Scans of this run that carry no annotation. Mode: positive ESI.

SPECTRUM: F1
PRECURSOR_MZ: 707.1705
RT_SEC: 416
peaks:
(194.9841 40);
(223.0460 26);
(299.0513 21);
(300.0536 23);
(301.0467 24);
(355.0602 19);
(356.0640 25);
(357.0591 58);
(359.0212 21);
(707.1707 1000)
//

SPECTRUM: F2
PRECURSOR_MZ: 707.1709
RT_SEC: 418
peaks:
(194.9848 256);
(195.9901 51);
(356.0576 51);
(495.2610 88);
(551.3302 142);
(552.3272 47);
(607.3900 160);
(608.3972 86);
(663.4544 107);
(707.1714 1000)
//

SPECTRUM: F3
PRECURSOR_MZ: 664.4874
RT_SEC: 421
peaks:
(439.1977 306);
(440.2016 97);
(495.2623 1000);
(496.2629 251);
(523.4681 620);
(524.4724 315);
(551.3264 526);
(552.3307 151);
(607.3917 284);
(608.3967 121)
//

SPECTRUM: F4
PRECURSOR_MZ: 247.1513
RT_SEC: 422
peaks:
(83.0280 35);
(107.0313 66);
(120.0527 73);
(124.0599 1000);
(125.0629 82);
(148.0632 242);
(149.0634 40);
(154.0494 27);
(165.0906 109);
(189.0929 27)
//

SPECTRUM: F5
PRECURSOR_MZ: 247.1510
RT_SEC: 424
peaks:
(83.0276 36);
(98.0287 26);
(107.0314 61);
(120.0534 68);
(124.0594 1000);
(125.0644 39);
(148.0630 212);
(154.0527 69);
(165.0902 114);
(189.0940 47)
//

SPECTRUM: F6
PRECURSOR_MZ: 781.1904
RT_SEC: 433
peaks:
(184.0533 47);
(299.0502 72);
(300.0473 47);
(355.0634 101);
(356.0605 64);
(357.0588 131);
(361.0170 45);
(537.4860 357);
(538.4944 111);
(781.1893 1000)
//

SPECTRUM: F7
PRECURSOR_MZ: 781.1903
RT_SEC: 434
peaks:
(223.0468 45);
(284.9956 42);
(299.0499 73);
(355.0626 116);
(356.0599 102);
(357.0578 79);
(359.0180 48);
(537.4862 239);
(538.4870 61);
(781.1904 1000)
//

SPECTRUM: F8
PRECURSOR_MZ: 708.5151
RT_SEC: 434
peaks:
(439.1998 195);
(495.2622 730);
(496.2679 303);
(551.3280 1000);
(552.3312 333);
(607.3898 824);
(608.3958 508);
(663.4566 467);
(664.4653 325);
(665.4593 163)
//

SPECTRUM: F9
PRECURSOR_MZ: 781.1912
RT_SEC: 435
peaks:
(299.0507 85);
(300.0502 48);
(301.0461 55);
(355.0625 125);
(356.0615 70);
(357.0573 90);
(359.0237 55);
(361.0190 54);
(537.4838 185);
(781.1903 1000)
//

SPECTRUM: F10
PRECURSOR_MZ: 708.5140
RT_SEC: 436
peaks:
(194.9836 141);
(439.1987 316);
(495.2657 771);
(496.2649 371);
(551.3278 1000);
(552.3289 435);
(607.3909 976);
(608.3933 442);
(663.4553 753);
(664.4543 389)
//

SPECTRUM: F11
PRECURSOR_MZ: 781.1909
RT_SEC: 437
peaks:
(299.0509 71);
(300.0502 54);
(355.0628 81);
(356.0606 98);
(357.0616 89);
(359.0211 78);
(360.0187 45);
(537.4834 161);
(607.3943 44);
(781.1902 1000)
//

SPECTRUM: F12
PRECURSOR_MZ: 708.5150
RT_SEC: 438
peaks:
(194.9857 109);
(439.2018 242);
(495.2623 1000);
(496.2654 191);
(551.3267 807);
(552.3286 305);
(607.3896 549);
(608.3917 374);
(663.4534 522);
(664.4595 195)
//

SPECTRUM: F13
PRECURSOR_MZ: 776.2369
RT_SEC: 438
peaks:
(223.0456 404);
(284.9994 256);
(299.0510 484);
(300.0510 220);
(355.0603 1000);
(356.0635 395);
(357.0614 286);
(359.0187 463);
(371.0934 359);
(537.4844 475)
//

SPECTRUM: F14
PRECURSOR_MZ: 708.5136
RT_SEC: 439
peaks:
(439.1966 151);
(495.2620 825);
(496.2683 280);
(551.3269 1000);
(552.3275 240);
(553.3331 78);
(607.3897 674);
(608.3903 197);
(663.4514 574);
(664.4576 233)
//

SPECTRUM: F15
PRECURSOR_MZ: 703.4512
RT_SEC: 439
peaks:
(120.9381 166);
(163.9872 303);
(194.9835 1000);
(495.2621 269);
(509.4512 212);
(537.4871 220);
(551.3270 317);
(559.4654 227);
(607.3913 283);
(663.4563 147)
//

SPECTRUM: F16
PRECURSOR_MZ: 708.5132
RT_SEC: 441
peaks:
(439.1977 217);
(495.2625 1000);
(496.2668 171);
(551.3268 890);
(552.3288 408);
(607.3912 961);
(608.3950 530);
(663.4529 667);
(664.4620 352);
(665.4572 122)
//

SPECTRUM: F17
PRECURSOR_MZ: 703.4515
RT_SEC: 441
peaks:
(120.9385 130);
(163.9870 275);
(194.9827 1000);
(495.2613 219);
(509.4522 269);
(537.4851 190);
(551.3260 264);
(559.4689 159);
(607.3895 214);
(703.4496 171)
//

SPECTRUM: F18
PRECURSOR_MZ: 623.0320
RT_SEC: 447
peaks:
(331.9430 117);
(393.9630 230);
(413.9708 143);
(415.9655 134);
(455.9828 192);
(475.9902 228);
(477.9848 384);
(540.0038 1000);
(558.0148 352);
(623.0314 879)
//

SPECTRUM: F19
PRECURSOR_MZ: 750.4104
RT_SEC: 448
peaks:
(509.4554 37);
(709.3826 1000);
(710.3849 571);
(711.3816 553);
(712.3823 225);
(713.3878 26)
//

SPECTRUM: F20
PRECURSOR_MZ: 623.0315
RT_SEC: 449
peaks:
(393.9626 206);
(413.9693 125);
(415.9673 127);
(455.9833 198);
(475.9898 201);
(477.9857 372);
(540.0038 1000);
(541.0053 117);
(558.0145 305);
(623.0317 904)
//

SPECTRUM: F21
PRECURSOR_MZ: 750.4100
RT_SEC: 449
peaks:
(509.4576 33);
(693.3549 26);
(709.3847 1000);
(710.3850 540);
(711.3844 566);
(712.3844 242);
(713.3883 41);
(750.4116 24)
//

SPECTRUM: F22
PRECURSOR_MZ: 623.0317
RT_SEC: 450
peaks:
(331.9433 128);
(393.9627 259);
(413.9704 128);
(415.9651 155);
(455.9818 170);
(475.9905 191);
(477.9846 410);
(540.0035 1000);
(558.0164 362);
(623.0310 925)
//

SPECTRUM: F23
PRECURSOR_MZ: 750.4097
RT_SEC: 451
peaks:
(709.3820 1000);
(710.3845 494);
(711.3827 523);
(712.3832 205);
(713.3831 42)
//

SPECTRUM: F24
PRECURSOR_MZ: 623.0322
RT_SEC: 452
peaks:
(331.9456 110);
(393.9631 218);
(413.9696 149);
(415.9670 140);
(455.9821 190);
(475.9888 193);
(477.9852 407);
(540.0035 952);
(558.0159 322);
(623.0311 1000)
//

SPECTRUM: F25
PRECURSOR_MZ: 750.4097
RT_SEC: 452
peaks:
(693.3438 26);
(709.3813 1000);
(710.3845 519);
(711.3818 527);
(712.3842 209);
(713.3899 46)
//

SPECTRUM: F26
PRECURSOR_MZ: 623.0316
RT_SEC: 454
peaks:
(331.9441 112);
(393.9630 238);
(413.9706 125);
(415.9662 135);
(455.9839 195);
(475.9892 209);
(477.9850 390);
(540.0035 1000);
(558.0151 407);
(623.0320 971)
//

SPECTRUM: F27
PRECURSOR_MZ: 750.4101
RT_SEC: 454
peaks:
(693.3568 26);
(709.3828 1000);
(710.3864 552);
(711.3809 549);
(712.3857 242);
(713.3880 45)
//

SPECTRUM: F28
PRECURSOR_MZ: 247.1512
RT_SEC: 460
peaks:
(70.0307 25);
(83.0280 86);
(107.0311 113);
(120.0533 47);
(124.0602 1000);
(125.0633 49);
(148.0638 230);
(154.0506 30);
(165.0908 59)
//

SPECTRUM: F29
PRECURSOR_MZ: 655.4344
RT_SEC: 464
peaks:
(191.0464 19);
(311.2918 19);
(443.2893 31);
(445.2662 214);
(446.2744 67);
(460.2897 854);
(461.2953 343);
(462.2964 33);
(478.3004 47);
(655.4343 1000)
//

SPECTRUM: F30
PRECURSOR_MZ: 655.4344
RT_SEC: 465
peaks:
(255.1222 23);
(417.2426 27);
(443.2852 26);
(445.2686 237);
(446.2698 71);
(460.2913 865);
(461.2961 315);
(462.2982 35);
(478.3034 37);
(655.4348 1000)
//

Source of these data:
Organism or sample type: Staphylococcus sp.
Acquired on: impact HD
Setting: human skin isolate
Extract: SPE HLB, 100% MeOH elution
Medium: TSB
Material: culture extract of skin isolate
Study: Human Skin Microbiome Isolates
Keywords: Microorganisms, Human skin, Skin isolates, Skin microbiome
